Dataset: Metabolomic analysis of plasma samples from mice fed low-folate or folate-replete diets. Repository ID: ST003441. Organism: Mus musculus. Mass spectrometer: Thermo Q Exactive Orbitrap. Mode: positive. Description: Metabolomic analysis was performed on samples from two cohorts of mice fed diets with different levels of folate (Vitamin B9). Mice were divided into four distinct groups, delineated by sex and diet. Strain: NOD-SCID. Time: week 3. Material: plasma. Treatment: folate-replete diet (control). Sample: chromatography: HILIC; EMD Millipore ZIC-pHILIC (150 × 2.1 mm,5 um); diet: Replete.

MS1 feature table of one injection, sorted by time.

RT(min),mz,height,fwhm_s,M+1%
5.79,169.134,7.2e4,28,-
5.81,183.083,9.5e4,21,-
5.81,97.040,8.0e4,19,-
5.81,86.118,7.6e4,7,-
5.81,248.164,7.4e4,36,-
5.82,173.136,1.3e5,20,-
5.82,228.232,9.8e4,20,-
5.82,77.073,9.5e4,16,-
5.82,127.039,9.1e4,12,-
5.82,259.103,8.9e4,13,-
5.82,133.108,8.7e4,8,-
5.82,421.200,7.6e4,19,-
5.84,76.073,1.7e5,8,-
5.84,303.071,1.3e5,12,-
5.84,76.058,1.2e5,14,-
5.84,229.118,1.2e5,23,-
5.84,394.188,1.1e5,10,-
5.84,353.207,1.1e5,23,-
5.84,165.076,9.7e4,8,-
5.84,87.093,9.0e4,17,-
5.84,169.097,8.9e4,29,-
5.86,212.087,2.9e5,10,-
5.86,164.071,2.1e5,15,-
5.86,828.750,1.3e5,14,-
5.86,216.098,1.0e5,12,-
5.86,182.085,1.0e5,6,-
5.86,377.250,1.0e5,17,-
5.86,139.087,9.7e4,21,-
5.86,210.113,8.8e4,12,-
5.88,212.105,3.2e5,16,-
5.88,187.058,2.9e5,15,-
5.88,109.101,2.3e5,125,-
5.88,100.112,2.1e5,8,-
5.88,76.078,1.9e5,9,-
5.88,366.210,9.5e4,10,-
5.88,277.199,8.9e4,16,-
5.88,252.048,8.7e4,13,-
5.88,130.032,7.2e4,15,-
5.90,186.112,5.0e5,16,-
5.90,204.155,2.1e5,9,-
5.90,140.118,1.7e5,64,-
5.90,128.954,1.4e5,13,-
5.90,416.027,9.6e4,14,-
5.90,194.886,9.3e4,23,-
5.90,244.133,9.3e4,28,-
5.90,174.112,8.6e4,37,-
5.90,283.165,8.4e4,8,-
5.90,246.134,7.7e4,13,-
5.92,204.110,8.2e5,16,-
5.92,204.198,5.9e5,8,-
5.92,204.141,3.8e5,15,-
5.92,248.170,3.4e5,214,-
5.92,102.091,2.9e5,19,-
5.92,269.124,1.2e5,16,-
5.92,195.122,1.2e5,15,-
5.92,121.028,1.2e5,19,-
5.92,217.068,1.2e5,8,-
5.92,192.102,1.0e5,26,-
5.92,125.073,8.1e4,10,-
5.94,204.107,3.3e5,20,-
5.94,198.113,1.2e5,20,-
5.94,212.897,1.2e5,15,-
5.94,101.071,1.0e5,7,-
5.94,170.118,9.9e4,21,-
5.94,205.049,8.8e4,14,-
5.94,331.002,8.7e4,24,-
5.94,166.122,8.6e4,7,-
5.96,172.170,6.8e5,23,16
5.96,160.133,2.9e5,18,-
5.96,250.074,1.9e5,16,-
5.96,219.174,1.4e5,71,-
5.96,76.093,1.0e5,13,-
5.96,229.199,9.0e4,20,-
5.96,123.040,8.2e4,19,-
5.98,100.112,2.5e5,11,-
5.98,142.086,2.2e5,84,-
5.98,219.195,1.5e5,190,-
5.98,396.915,1.5e5,19,-
5.98,160.097,1.5e5,22,-
5.98,326.087,1.2e5,9,-
5.98,270.145,1.0e5,20,-
5.98,251.054,9.4e4,35,-
5.98,115.087,8.8e4,12,-
5.98,150.066,7.4e4,5,-
6.00,205.121,1.0e6,16,-
6.00,234.918,1.2e5,19,-
6.00,162.112,1.1e5,13,-
6.00,185.092,9.0e4,19,-
6.00,319.054,8.2e4,9,-
6.00,187.108,8.1e4,21,-
6.02,116.071,6.3e5,20,-
6.02,210.079,1.0e5,26,-
6.02,96.064,9.4e4,54,-
6.04,168.090,8.1e5,15,-
6.04,132.095,6.0e5,17,13
6.04,204.139,4.3e5,14,-
6.04,167.081,3.4e5,18,-
6.04,127.073,2.8e5,13,-
6.04,828.083,2.7e5,15,77
6.04,212.012,2.2e5,18,-
6.04,132.107,1.8e5,9,-
6.04,384.220,1.6e5,33,-
6.04,136.064,1.5e5,9,-
6.04,190.098,1.3e5,27,-
6.04,131.053,1.0e5,11,-
6.06,166.098,6.3e5,96,-
6.06,212.087,5.8e5,8,-
6.06,84.044,3.4e5,13,-
6.06,212.178,2.4e5,11,-
6.06,99.055,1.3e5,32,-
6.06,434.038,1.3e5,13,-
6.06,284.124,1.2e5,29,-
6.06,161.096,1.0e5,29,-
6.06,195.088,8.6e4,9,-
6.06,87.044,7.8e4,6,-
6.08,106.086,2.5e5,14,-
6.08,204.102,2.4e5,15,-
6.08,172.152,1.5e5,9,-
6.08,162.073,1.3e5,11,-
6.08,251.000,1.1e5,12,-
6.08,87.511,8.4e4,20,-
6.10,193.155,9.8e5,13,-
6.10,202.180,7.2e5,29,-
6.10,827.748,2.2e5,31,-
6.10,158.081,1.5e5,23,-
6.10,422.183,1.5e5,7,-
6.10,118.070,1.5e5,12,-
6.10,144.985,1.4e5,12,-
6.10,240.142,1.3e5,27,-
6.12,138.116,6.1e5,18,-
6.12,105.954,2.6e5,104,-
6.12,772.582,1.1e5,9,-
6.12,72.081,7.9e4,9,-
6.14,168.077,6.8e5,18,-
6.14,502.157,3.4e5,18,-
6.14,177.088,3.0e5,17,-
6.14,212.175,2.2e5,18,-
6.14,524.371,2.2e5,29,-
6.14,321.202,2.0e5,14,-
6.14,369.351,1.9e5,101,-
6.14,80.049,1.8e5,18,-
6.14,184.108,1.4e5,21,-
6.14,203.082,1.3e5,14,-
6.14,74.068,1.1e5,45,-
6.14,97.991,9.2e4,9,-
6.14,90.065,7.4e4,13,-
6.16,165.088,2.3e5,21,-
6.16,183.083,2.0e5,11,-
6.16,521.329,2.0e5,15,-
6.16,137.003,1.8e5,12,-
6.16,218.139,1.8e5,17,-
6.16,132.142,1.6e5,15,-
6.16,203.183,1.1e5,19,-
6.16,292.066,1.1e5,9,-
6.18,138.043,7.5e5,17,-
6.18,118.079,7.2e5,12,17
6.18,332.096,4.7e5,15,-
6.18,118.100,4.1e5,17,-
6.18,91.107,3.4e5,15,-
6.18,400.182,2.2e5,9,-
6.20,159.028,4.0e5,17,-
6.20,537.168,2.2e5,11,-
6.20,74.087,1.6e5,15,-
6.20,219.174,1.5e5,21,-
6.20,115.075,1.3e5,36,-
6.22,187.126,5.7e5,697,-
6.22,783.570,5.6e5,37,-
6.22,420.318,4.0e5,365,-
6.22,148.060,2.1e5,12,-
6.22,288.192,1.9e5,17,-
6.24,134.081,6.3e5,13,-
6.24,221.035,3.9e5,11,-
6.24,88.039,1.9e5,7,-
6.24,152.082,1.7e5,13,-
6.24,137.089,1.7e5,11,-
6.26,309.042,3.0e5,14,-
6.26,136.097,2.8e5,13,-
6.26,110.071,2.4e5,25,-
6.26,309.967,1.6e5,11,-
6.26,97.040,1.1e5,27,-
6.28,118.096,3.8e5,9,-
6.28,118.098,2.5e5,11,-
6.28,194.022,2.1e5,15,-
6.28,189.149,1.9e5,45,-
6.28,311.965,1.8e5,14,-
6.28,87.398,1.8e5,14,-
6.28,118.061,1.7e5,20,-
6.30,101.060,9.3e5,264,-
6.30,158.118,2.6e5,47,-
6.30,119.093,2.3e5,13,-
6.30,118.076,2.2e5,17,-
6.31,189.067,4.1e5,5,-
6.31,207.103,2.0e5,5,-
6.31,87.399,1.8e5,18,-
6.31,495.159,1.7e5,7,-
6.31,215.103,1.6e5,34,-
6.31,190.050,1.4e5,6,-
6.33,808.582,5.6e5,60,-
6.33,205.086,4.8e5,9,-
6.33,185.165,4.2e5,25,-
